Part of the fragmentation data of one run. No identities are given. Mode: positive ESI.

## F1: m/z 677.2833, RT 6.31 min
184.070 6
188.069 6
205.097 9
229.096 6
233.090 9
255.117 8
299.138 9
313.155 100
314.158 23
315.098 14
315.133 5
327.169 25
329.113 9
329.150 14
343.163 7
469.195 9
527.228 7
675.305 10

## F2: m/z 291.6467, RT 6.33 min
86.098 10
91.052 8
104.106 23
105.067 7
124.999 21
131.000 11
136.930 10
151.013 7
162.947 14
172.954 16
181.024 9
184.072 100
190.961 31
192.956 8
198.966 25
216.977 57
228.978 14
246.992 10

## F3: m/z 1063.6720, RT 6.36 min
104.106 27
184.072 54
185.075 3
258.109 2
483.247 5
502.330 6
520.339 100
521.342 27
522.345 4
526.329 4
542.322 9
543.326 3
544.339 95
545.342 28
546.346 5
1063.672 13

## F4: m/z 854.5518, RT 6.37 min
104.106 29
105.109 2
146.981 3
483.248 87
484.251 19
485.256 3
542.321 100
543.325 29
544.328 5

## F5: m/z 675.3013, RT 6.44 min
190.084 10
205.097 7
255.112 20
283.108 6
299.136 5
313.153 100
314.156 25
315.133 9
327.169 48
328.174 11
329.149 6
341.149 8
343.164 5
441.201 7
469.198 18
470.200 6
471.211 16
675.301 34

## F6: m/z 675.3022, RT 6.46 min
190.086 13
205.097 8
241.134 7
255.111 19
283.109 10
299.102 7
313.154 100
314.157 24
315.137 7
327.170 100
328.172 22
329.115 6
329.150 7
355.167 8
469.199 20
470.206 7
471.213 19
675.305 36

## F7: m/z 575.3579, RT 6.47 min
121.100 4
133.100 5
135.113 3
141.018 26
149.132 4
159.027 8
161.096 6
163.110 5
175.110 5
184.074 5
227.141 5
263.236 21
269.186 4
381.315 17
382.319 5
399.325 100
400.328 32
401.332 5

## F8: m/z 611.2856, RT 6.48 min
227.118 3
237.103 3
279.114 4
283.144 2
285.125 4
299.141 3
311.139 100
312.142 20
313.154 15
314.156 3
537.251 3
538.260 2
611.293 68

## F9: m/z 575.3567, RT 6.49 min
135.115 11
141.017 24
159.026 7
161.095 7
163.145 5
173.095 6
173.130 5
175.110 6
184.073 22
185.074 10
186.072 7
263.236 14
313.152 6
313.278 6
381.314 18
399.325 100
400.328 39
401.328 5

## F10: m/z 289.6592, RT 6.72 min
104.105 34
124.997 17
184.072 42
188.922 13
196.930 19
206.932 10
214.939 100
216.978 12
231.930 15
237.993 23
240.101 17
252.956 18
256.004 82
257.009 16
258.014 13
270.965 11
272.991 22
274.015 26

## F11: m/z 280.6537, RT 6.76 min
86.092 7
104.106 40
112.991 13
118.921 14
124.999 40
131.000 13
136.931 18
149.018 22
154.941 12
172.954 18
180.952 11
184.071 100
185.075 11
190.961 65
198.964 28
214.959 8
216.979 64
228.977 25

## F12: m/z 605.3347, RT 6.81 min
180.101 12
299.138 3
313.153 100
314.157 22

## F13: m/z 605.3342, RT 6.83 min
104.107 3
180.100 15
184.075 4
239.115 3
285.121 3
285.153 2
299.137 9
300.137 4
311.140 5
313.154 100
314.156 30
315.170 2
341.303 3
342.308 5
597.260 3

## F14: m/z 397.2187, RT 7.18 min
125.002 14
163.014 32
184.048 6
184.074 36
216.984 7
253.110 7
264.264 11
267.119 14
313.127 15
313.205 10
319.194 26
320.195 11
331.209 7
337.205 100
338.209 20
355.222 13
360.219 6
397.220 79

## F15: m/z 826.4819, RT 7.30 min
105.020 3
124.998 3
133.085 9
146.982 10
147.046 12
184.072 100
186.081 5
191.075 8
221.084 3
234.068 3
235.098 5
239.092 9
299.065 10
300.063 4
301.058 5
645.483 3
646.500 6
769.473 3

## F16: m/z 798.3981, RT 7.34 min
89.057 4
133.085 6
145.067 3
147.046 7
177.112 5
184.072 100
185.074 8
189.097 2
191.075 3
281.051 8
282.050 6
299.061 92
299.140 2
300.061 24
301.058 16
323.092 2
502.333 2

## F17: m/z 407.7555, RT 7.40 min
86.094 8
98.983 6
105.069 8
124.999 20
163.013 29
170.996 7
174.989 12
181.022 14
184.072 100
185.075 9
189.002 8
199.028 10
253.074 5
262.246 5
264.268 21
265.272 6
334.175 8
335.163 16

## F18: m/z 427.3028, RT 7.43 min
107.086 5
143.000 6
144.100 4
162.945 6
163.011 6
181.024 4
184.067 11
262.257 4
313.149 4
331.122 4
331.215 4
337.200 10
339.215 4
427.302 100

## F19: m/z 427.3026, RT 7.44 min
95.070 4
99.081 4
163.011 10
163.074 4
171.112 5
177.172 5
184.072 11
189.015 5
213.020 4
228.074 4
313.144 5
337.212 7
338.212 6
346.219 6
355.295 5
402.143 4
419.252 4
427.301 100

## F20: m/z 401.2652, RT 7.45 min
98.983 7
115.966 11
116.972 7
125.000 12
163.013 14
166.064 11
184.072 57
216.977 12
225.956 6
257.107 6
264.266 10
284.264 6
311.289 12
319.196 18
320.196 8
331.215 33
337.202 100
338.207 28

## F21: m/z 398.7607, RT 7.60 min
98.981 6
124.998 10
163.016 18
165.021 4
181.024 7
184.073 33
198.977 4
205.036 4
216.977 7
264.268 10
313.206 4
319.199 22
320.199 7
331.212 16
337.205 100
338.206 22
339.208 9
355.213 14

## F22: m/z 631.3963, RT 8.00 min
104.108 3
184.072 8
226.071 8
227.081 2
227.116 8
229.095 7
241.097 44
242.102 10
255.113 100
256.116 13
257.127 3
268.091 3
283.108 76
284.108 12
301.119 76
302.121 14
303.135 3
313.278 3

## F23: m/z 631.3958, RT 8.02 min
184.073 4
227.113 3
229.098 5
230.097 3
238.086 3
240.092 3
241.098 25
242.097 7
255.112 100
256.115 22
257.129 7
283.107 91
284.105 9
299.134 3
301.118 80
302.121 17
303.125 4
629.437 5

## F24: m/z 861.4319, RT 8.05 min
102.070 3
133.086 4
147.045 9
148.047 7
149.044 3
184.073 24
225.038 3
226.046 4
268.000 9
283.997 13
284.998 6
299.126 4
313.274 3
478.323 4
502.335 5
575.500 4
603.538 6
861.432 100

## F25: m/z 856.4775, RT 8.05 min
133.084 16
145.065 21
146.070 11
147.046 100
148.047 14
184.072 78
185.073 11
189.093 26
191.071 42
225.043 37
226.040 10
235.097 24
268.006 13
283.997 14
285.012 12
313.115 12
355.070 44
356.073 10

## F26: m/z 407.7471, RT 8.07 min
86.097 8
124.999 23
140.984 11
157.016 10
163.015 22
164.992 6
169.016 10
171.028 7
174.990 10
181.021 8
184.073 100
185.011 6
189.005 19
212.999 7
262.254 7
264.266 34
265.273 6
334.170 13

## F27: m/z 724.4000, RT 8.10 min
133.087 6
145.067 32
147.046 100
148.047 6
165.059 13
184.070 51
189.093 29
191.074 30
192.079 7
195.049 7
225.040 14
295.102 7
361.270 6
453.258 8
542.487 37
543.496 11
666.482 31
667.488 9

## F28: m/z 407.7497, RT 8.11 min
95.086 6
125.000 19
130.996 5
140.986 6
163.015 22
170.997 6
181.027 6
184.072 100
185.006 8
187.002 5
189.007 8
201.001 6
233.054 5
262.253 11
264.268 23
334.169 6
335.162 5
352.173 6

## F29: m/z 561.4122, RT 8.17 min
87.082 3
115.075 2
140.066 3
184.072 4
264.266 2
279.081 3
281.170 3
337.248 2
339.251 5
439.138 2
543.360 2
543.412 2
559.391 11
559.501 2
561.414 100

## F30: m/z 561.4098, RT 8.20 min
184.073 5
245.152 3
262.237 2
264.265 2
281.173 3
283.188 2
289.172 2
337.234 14
338.245 3
339.196 2
339.249 16
340.253 3
541.376 2
543.386 2
544.407 2
558.377 2
559.398 18
561.410 100

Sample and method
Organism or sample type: Homo sapiens
Instrument: maXis
Material: plasma
Dataset: S aureus infection biomarkers
